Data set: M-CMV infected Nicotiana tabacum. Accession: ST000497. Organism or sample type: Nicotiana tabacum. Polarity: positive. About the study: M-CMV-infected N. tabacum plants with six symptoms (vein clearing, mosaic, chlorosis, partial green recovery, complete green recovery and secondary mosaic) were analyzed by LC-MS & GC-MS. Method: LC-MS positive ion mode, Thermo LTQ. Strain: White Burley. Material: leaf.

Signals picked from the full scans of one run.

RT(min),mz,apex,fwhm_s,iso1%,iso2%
4.13,447.3,1.3e4,3,42,-
4.13,633.6,1.2e4,3,-,-
4.13,270.3,1.2e4,5,-,-
4.13,502.2,1.0e4,2,-,-
4.14,191.2,3.1e4,2,-,-
4.16,492.4,1.2e4,5,-,-
4.16,593.2,5.1e4,1,31,16
4.16,103.1,1.6e4,52,-,-
4.16,599.3,1.3e4,3,-,-
4.17,552.6,5.3e4,2,-,-
4.17,530.5,3.4e4,3,-,-
4.17,584.1,2.6e4,2,-,-
4.17,105.1,2.4e4,14,-,-
4.17,576.5,1.8e4,1,-,-
4.17,560.5,1.7e4,2,-,-
4.17,521.3,1.5e4,2,-,-
4.17,494.5,1.2e4,4,-,-
4.17,583.3,9.7e3,5,-,-
4.18,209.2,5.4e4,3,-,-
4.18,519.7,3.5e4,2,52,-
4.18,485.4,2.6e4,3,51,-
4.18,757.5,2.3e4,2,53,-
4.18,575.5,2.0e4,3,-,-
4.18,294.1,1.9e4,3,-,-
4.18,390.5,1.8e4,3,-,-
4.18,299.4,1.2e4,5,-,-
4.18,501.4,1.1e4,4,-,-
4.18,992.6,1.0e4,2,-,-
4.18,411.5,9.6e3,3,-,-
4.18,617.2,8.9e3,3,-,-
4.18,216.2,3.4e4,2,-,-
4.18,752.0,3.3e4,2,-,-
4.18,389.4,2.5e4,2,-,-
4.18,539.4,2.0e4,3,40,-
4.18,546.6,1.9e4,3,-,-
4.18,412.5,1.3e4,3,-,-
4.18,541.4,1.1e4,5,-,-
4.19,353.3,4.3e4,2,23,-
4.19,241.2,3.7e4,2,-,-
4.19,827.5,1.6e4,2,51,-
4.19,839.3,1.3e4,3,-,-
4.19,859.6,1.2e4,3,-,-
4.19,331.3,1.2e4,3,-,-
4.19,420.4,1.1e4,2,-,-
4.19,340.3,1.0e4,3,-,-
4.19,535.8,1.0e4,3,-,-
4.19,495.4,8.9e3,4,-,-
4.20,634.3,3.4e4,2,53,20
4.20,611.4,3.3e4,3,31,-
4.20,373.3,2.1e4,2,-,-
4.20,368.2,1.8e4,2,-,-
4.20,837.2,1.7e4,9,-,-
4.20,101.0,1.6e4,70,-,-
4.20,369.3,1.0e4,4,-,-
4.21,207.2,3.3e4,2,-,-
4.21,639.4,1.3e4,2,-,-
4.21,329.3,1.2e4,3,-,-
4.21,571.4,1.0e4,3,-,-
4.21,538.2,9.5e3,8,-,-
4.21,640.5,9.1e3,3,63,-
4.21,226.2,2.1e4,3,-,-
4.21,536.2,1.5e4,21,-,-
4.21,362.2,1.0e4,9,-,-
4.22,218.1,2.7e4,3,-,-
4.23,217.1,5.1e4,3,-,-
4.23,341.4,1.9e4,4,-,-
4.23,240.2,1.5e4,4,-,-
4.23,356.3,1.1e4,3,-,-
4.23,584.4,1.0e4,5,-,-
4.23,250.1,4.4e4,2,-,-
4.23,395.4,2.2e4,2,38,-
4.23,459.4,2.2e4,2,-,-
4.23,522.3,2.2e4,2,-,-
4.23,523.4,1.7e4,2,-,-
4.23,361.4,1.7e4,2,-,-
4.23,254.2,1.2e4,6,-,-
4.23,439.4,9.6e3,10,-,-
4.23,488.3,9.3e3,3,-,-
4.24,390.2,4.2e4,2,-,-
4.24,389.3,2.5e4,2,-,-
4.24,255.2,2.4e4,3,-,-
4.24,327.3,1.1e4,3,-,-
4.25,291.3,1.1e4,3,-,-
4.26,238.2,2.9e4,2,-,-
4.26,309.3,2.3e4,4,-,-
4.26,260.1,2.1e4,2,-,-
4.26,367.3,1.1e4,5,-,-
4.26,744.2,1.0e4,6,-,-
4.26,435.4,9.2e3,6,-,-
4.26,90.1,2.5e4,72,-,-
4.26,576.4,1.6e4,3,51,-
4.26,585.2,1.6e4,2,48,-
4.26,375.3,1.5e4,5,-,-
4.26,559.6,1.5e4,3,46,-
4.26,236.2,1.2e4,7,-,-
4.26,633.6,1.1e4,2,-,-
4.26,484.4,1.1e4,3,-,-
4.27,155.1,1.3e4,52,-,-
4.27,411.3,1.2e4,3,-,-
4.27,537.3,1.2e4,7,-,-
